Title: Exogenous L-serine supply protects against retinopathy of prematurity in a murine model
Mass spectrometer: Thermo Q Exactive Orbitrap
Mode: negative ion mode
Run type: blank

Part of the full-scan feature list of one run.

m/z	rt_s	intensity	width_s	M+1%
256.960	1112	4.5e4	262	-
94.996	1116	3.6e4	14	-
318.857	1127	7.1e4	12	-
293.890	1127	3.4e4	230	-
94.962	1134	3.6e4	18	-
292.890	1141	1.7e5	231	-
134.972	1142	5.0e4	157	-
178.982	1149	4.1e4	282	-
94.963	1159	3.7e4	8	-
78.958	1160	5.2e4	113	-
94.996	1161	3.7e4	12	-
238.891	1165	1.1e5	11	-
194.939	1168	1.3e5	285	-
238.891	1170	1.2e5	14	-
94.996	1170	3.6e4	11	-
94.962	1181	3.7e4	10	-
203.833	1183	3.7e4	527	-
238.891	1186	1.0e5	14	-
94.996	1193	3.8e4	29	-
221.029	1197	3.5e4	277	-
134.972	1200	5.2e4	135	-
234.920	1201	4.8e4	274	-
174.953	1203	1.8e5	284	-
94.962	1203	3.4e4	11	-
173.956	1207	2.9e5	285	-
156.943	1210	7.9e4	223	-
233.923	1210	7.6e4	272	-
94.996	1210	3.7e4	10	-
172.957	1211	3.1e6	289	-
154.946	1211	1.6e6	288	-
232.924	1211	5.6e5	277	-
166.982	1211	3.5e5	290	-
76.969	1212	8.8e5	585	-
310.901	1212	1.2e5	227	-
174.961	1212	3.6e4	284	-
155.946	1214	1.5e5	282	-
94.963	1214	3.8e4	32	-
94.996	1225	3.8e4	12	-
120.019	1225	3.2e4	128	-
196.993	1226	3.3e5	288	-
114.935	1231	1.9e5	34	-
131.081	1233	3.4e4	16	-
94.963	1234	3.4e4	10	-
94.962	1236	3.8e4	32	-
205.831	1238	3.5e4	343	-
94.996	1245	3.7e4	7	-
234.931	1249	3.5e4	264	-
114.935	1252	1.9e5	12	-
114.935	1258	1.6e5	10	-
156.954	1261	3.3e4	256	-
222.914	1263	3.5e4	263	-
156.943	1274	4.3e4	5	-
262.906	1277	3.4e4	64	-
228.931	1281	1.2e5	55	-
294.903	1281	4.3e4	48	-
94.996	1281	3.6e4	36	-
156.943	1283	4.8e4	26	-
268.923	1285	3.5e4	48	-
94.962	1288	3.6e4	10	-
334.895	1295	3.6e4	48	-
94.963	1302	3.2e4	10	-
114.935	1306	1.7e5	44	-
156.943	1306	3.5e4	15	-
260.879	1309	5.6e4	15	-
220.886	1310	7.4e4	53	-
160.948	1312	1.2e5	42	-
326.850	1312	6.1e4	15	-
366.843	1313	4.5e4	46	-
72.968	1314	3.7e4	36	-
116.958	1316	3.4e5	42	-
95.984	1317	8.0e4	29	-
114.935	1318	1.8e5	36	-
204.912	1320	2.2e5	43	2
138.940	1320	1.1e5	21	-
182.930	1320	7.4e4	24	-
100.984	1321	5.4e5	24	1
122.966	1321	2.8e5	17	-
188.938	1321	2.2e5	17	3
228.931	1321	2.2e5	21	2
244.905	1321	1.3e5	62	-
184.967	1321	1.0e5	17	-
166.956	1321	9.5e4	17	-
140.977	1321	9.4e4	18	-
178.933	1321	9.0e4	38	-
350.869	1321	8.0e4	33	4
162.959	1323	4.4e5	17	-
144.974	1323	1.4e5	28	-
416.841	1323	9.1e4	22	7
334.895	1323	8.6e4	18	-
400.867	1323	7.1e4	15	8
294.903	1323	6.7e4	26	-
310.877	1324	9.9e4	43	-
268.923	1324	4.8e4	28	-
432.815	1330	4.4e4	35	-
145.097	1348	5.8e5	22	4
153.111	1349	6.2e4	15	-
185.089	1349	3.3e4	21	-
114.935	1356	1.5e5	10	-
156.943	1356	3.3e4	21	-
173.103	1361	2.9e5	22	5
